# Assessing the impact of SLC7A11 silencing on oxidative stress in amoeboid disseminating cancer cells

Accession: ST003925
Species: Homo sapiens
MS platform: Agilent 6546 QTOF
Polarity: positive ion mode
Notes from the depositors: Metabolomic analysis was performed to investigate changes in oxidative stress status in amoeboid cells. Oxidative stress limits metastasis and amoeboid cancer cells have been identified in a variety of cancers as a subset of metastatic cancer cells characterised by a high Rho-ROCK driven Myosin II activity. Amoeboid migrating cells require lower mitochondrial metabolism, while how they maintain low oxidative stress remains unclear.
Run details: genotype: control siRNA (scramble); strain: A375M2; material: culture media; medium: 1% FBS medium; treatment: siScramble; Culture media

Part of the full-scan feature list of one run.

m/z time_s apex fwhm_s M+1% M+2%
246.045 517 1.1e4 7 - -
913.215 517 1.1e4 7 53 -
537.132 517 1.0e4 9 41 -
248.061 517 1.0e4 7 - -
434.123 517 9.4e3 6 64 -
198.111 517 9.1e3 4 - -
142.031 517 9.0e3 6 - -
244.115 517 8.4e3 4 - -
130.064 517 8.0e3 9 - -
476.202 517 7.5e3 10 - -
247.053 517 7.5e3 5 - -
1089.177 517 7.2e3 8 - -
446.116 517 7.2e3 6 53 -
340.591 517 7.2e3 4 - -
396.114 517 7.2e3 5 - -
1067.193 517 7.1e3 7 30 46
238.022 517 6.8e3 5 - -
180.034 517 6.4e3 6 - -
124.074 518 2.3e4 5 - -
361.134 518 1.8e4 5 25 -
261.142 518 1.7e4 5 13 -
868.253 518 1.6e4 6 - -
1083.162 518 1.4e4 7 46 -
438.195 518 1.1e4 5 - -
561.058 518 1.1e4 6 - -
509.137 518 1.1e4 6 - -
473.078 518 9.8e3 7 - -
170.079 518 9.8e3 7 - -
106.064 518 8.3e3 4 - -
218.888 518 8.1e3 15 - -
364.095 518 7.7e3 7 43 -
1105.143 518 6.7e3 7 - -
156.079 519 3.3e4 4 - -
202.084 519 2.6e4 4 - -
249.155 519 1.8e4 10 21 -
585.369 519 1.3e4 5 40 -
468.111 519 1.3e4 9 - -
196.915 519 1.0e4 14 - -
374.901 519 7.3e3 17 - -
524.154 520 6.9e3 12 - -
460.117 521 1.1e4 8 - -
431.105 522 1.3e4 12 23 -
252.863 522 8.3e3 7 - -
450.114 522 7.0e3 5 - -
680.098 522 6.6e3 5 105 -
284.008 523 3.5e4 5 - -
152.054 523 2.0e4 8 16 16
412.859 523 1.7e4 15 - -
377.993 523 1.6e4 6 30 -
242.915 523 1.3e4 7 - -
202.923 523 1.3e4 7 - -
276.019 523 1.3e4 5 37 -
122.044 523 1.2e4 11 - -
164.088 523 1.2e4 9 - -
615.182 523 1.2e4 7 34 32
150.039 523 1.1e4 9 - -
434.842 523 1.1e4 7 - -
680.105 523 9.9e3 4 70 -
198.059 523 9.3e3 9 - -
246.024 523 9.2e3 9 - -
409.941 523 9.2e3 4 - -
461.956 523 7.3e3 4 - -
455.940 523 6.3e3 5 - -
847.989 523 6.2e3 33 - -
356.012 524 4.6e4 9 21 30
135.969 524 3.7e4 8 - -
399.104 524 3.3e4 9 - -
109.012 524 3.1e4 8 - -
140.069 524 2.1e4 9 - -
164.000 524 2.1e4 9 - -
631.158 524 2.0e4 6 25 -
166.016 524 1.6e4 11 - -
742.969 524 1.2e4 6 - -
547.951 524 1.2e4 8 - -
585.897 524 1.1e4 8 - -
338.001 524 1.0e4 8 - -
124.059 524 1.0e4 7 - -
569.933 524 8.4e3 5 - -
258.004 524 8.1e3 8 - -
442.143 524 7.7e3 6 - -
353.979 525 4.2e4 10 11 -
181.074 525 2.2e4 9 - -
120.011 525 1.4e4 9 - -
122.027 525 9.8e3 8 - -
634.072 525 7.9e3 13 41 -
430.149 525 7.8e3 5 - -
569.926 525 7.5e3 8 - -
138.021 525 7.3e3 12 - -
598.061 525 6.6e3 7 - -
321.128 525 6.4e3 5 - -
136.006 525 6.4e3 8 - -
515.072 525 6.3e3 5 - -
410.165 526 3.6e4 5 20 -
249.059 526 2.9e4 9 19 -
122.070 526 2.4e4 12 - -
562.089 526 1.3e4 7 - -
614.023 526 1.2e4 8 - -
152.037 526 1.0e4 9 - -
598.049 526 9.0e3 7 35 -
456.952 526 6.7e3 10 - -
755.118 526 6.7e3 6 - -
416.087 526 6.4e3 7 - -
384.137 527 3.9e4 7 36 23
198.951 527 3.9e4 20 - -
541.210 527 2.1e4 7 43 22
771.095 527 9.7e3 6 32 -
409.124 527 9.7e3 6 - -
100.027 527 8.1e3 10 - -
141.056 528 4.1e4 7 - -
594.967 528 1.7e4 7 26 -
623.092 528 1.6e4 6 33 -
431.164 528 1.5e4 6 28 -
557.187 528 1.5e4 7 30 -
243.051 528 1.4e4 7 - -
127.065 528 1.2e4 11 - -
635.241 528 1.0e4 5 - -
1031.269 528 9.7e3 5 68 -
678.173 528 9.0e3 8 49 -
604.202 528 8.7e3 6 - -
374.913 528 8.5e3 11 - -
636.244 528 7.7e3 5 - -
122.035 528 7.2e3 7 - -
849.156 528 7.0e3 5 36 -
607.114 528 6.9e3 6 - -
114.033 528 6.6e3 10 - -
101.038 528 6.4e3 8 - -
103.053 529 3.4e4 9 14 -
105.069 529 2.5e4 7 - -
140.048 529 1.9e4 7 - -
447.130 529 1.9e4 5 - -
147.070 529 1.4e4 8 - -
105.044 529 1.3e4 8 - -
651.217 529 1.3e4 5 43 -
576.077 529 1.2e4 8 29 -
145.091 529 1.1e4 8 - -
102.045 529 1.1e4 6 - -
119.074 529 9.9e3 8 - -
104.048 529 8.6e3 7 - -
588.225 529 8.4e3 6 53 -
114.045 529 8.3e3 7 - -
155.059 529 8.2e3 6 - -
106.064 529 7.8e3 6 - -
295.126 529 6.8e3 7 - -
129.055 529 6.4e3 6 - -
321.577 529 6.1e3 6 - -
116.061 530 3.6e4 8 - -
261.142 530 3.1e4 8 14 -
419.004 530 3.1e4 8 15 -
243.040 530 2.1e4 7 16 -
385.314 530 8.2e3 7 - -
403.027 530 6.6e3 8 - -
958.394 531 1.2e4 5 90 -
283.124 531 1.1e4 8 - -
198.111 531 1.0e4 10 - -
440.985 531 6.9e3 10 - -
394.703 532 2.3e4 5 41 -
419.226 532 1.1e4 5 - -
788.398 532 1.0e4 4 59 -
130.049 532 8.7e3 9 - -
969.883 532 6.3e3 4 - -
360.164 533 3.2e4 6 21 -
319.133 533 1.5e4 6 - -
428.150 533 1.4e4 7 28 -
443.319 533 1.4e4 5 - -
502.996 533 7.6e3 7 - -
405.125 533 7.5e3 5 - -
311.069 534 2.0e4 7 15 -
289.086 534 1.3e4 6 - -
244.116 534 1.2e4 8 - -
302.147 534 1.0e4 4 - -
327.033 534 8.7e3 7 - -
148.074 534 6.6e3 6 - -
213.121 535 2.6e4 5 - -
316.209 535 2.3e4 5 18 -
209.127 535 1.8e4 5 - -
357.069 535 1.1e4 7 - -
463.045 536 1.1e4 7 - -
352.145 536 9.8e3 9 - -
457.089 536 7.9e3 19 - -
124.075 537 5.0e4 7 - -
479.022 537 3.0e4 8 15 -
155.080 537 2.2e4 7 - -
529.210 537 1.9e4 5 38 22
169.096 537 1.9e4 7 - -
113.070 537 1.9e4 7 - -
633.003 537 1.6e4 7 22 -
654.983 537 1.3e4 7 - -
197.362 537 1.2e4 6 - -
494.989 537 1.2e4 9 - -
443.054 537 1.2e4 7 - -
450.154 537 1.1e4 5 - -
128.069 537 1.1e4 9 - -
743.126 537 1.0e4 5 - -
225.121 537 9.9e3 7 - -
152.069 537 8.1e3 10 - -
197.378 537 7.3e3 6 - -
913.074 537 7.3e3 5 - -
716.209 537 6.8e3 7 - -
422.174 537 6.2e3 8 - -
327.083 537 6.2e3 6 - -
